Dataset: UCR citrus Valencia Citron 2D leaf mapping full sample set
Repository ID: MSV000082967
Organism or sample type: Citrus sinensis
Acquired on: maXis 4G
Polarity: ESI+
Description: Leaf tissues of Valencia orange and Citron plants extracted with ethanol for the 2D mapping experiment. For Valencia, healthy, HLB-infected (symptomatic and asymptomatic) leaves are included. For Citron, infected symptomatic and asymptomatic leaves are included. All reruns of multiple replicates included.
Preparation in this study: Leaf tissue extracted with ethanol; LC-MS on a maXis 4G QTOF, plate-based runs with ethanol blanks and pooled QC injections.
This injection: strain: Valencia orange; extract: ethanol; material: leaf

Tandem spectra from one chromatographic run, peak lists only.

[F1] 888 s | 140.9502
140.950 (100)  98.975 (40)  90.947 (17)  128.951 (15)  113.964 (15)  134.996 (14)  112.953 (12)  116.985 (11)  131.971 (10)  87.942 (8)  119.955 (7)  97.032 (6)  107.950 (6)  117.049 (6)  97.968 (5)  118.940 (5)  100.943 (5)  99.946 (4)  84.953 (4)  115.941 (4)  116.969 (4)  128.915 (4)  125.913 (3)  118.963 (3)  129.958 (3)  130.966 (3)  132.941 (3)  125.940 (3)

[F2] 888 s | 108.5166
87.003 (100)  96.007 (36)  86.006 (10)  106.033 (8)  82.995 (5)  88.020 (5)  98.011 (4)

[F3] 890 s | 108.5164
87.003 (100)  96.009 (70)  86.004 (40)  77.998 (30)  99.947 (30)  97.026 (17)  106.028 (17)  95.011 (14)  88.020 (13)  77.003 (12)  98.015 (8)  82.995 (7)  105.011 (6)  82.933 (4)

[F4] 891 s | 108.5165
87.003 (100)  96.008 (39)  97.027 (26)  86.006 (13)  95.011 (8)  98.008 (7)  106.035 (7)  82.995 (7)  105.009 (6)  96.998 (5)  98.935 (4)

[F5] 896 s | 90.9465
87.003 (100)  88.004 (37)  89.002 (22)  77.997 (9)  83.995 (6)

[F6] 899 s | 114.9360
90.947 (100)  100.943 (26)  74.938 (6)  89.940 (6)  108.956 (6)  101.941 (5)

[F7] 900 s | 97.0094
87.003 (100)  90.948 (17)  97.012 (14)  81.998 (11)
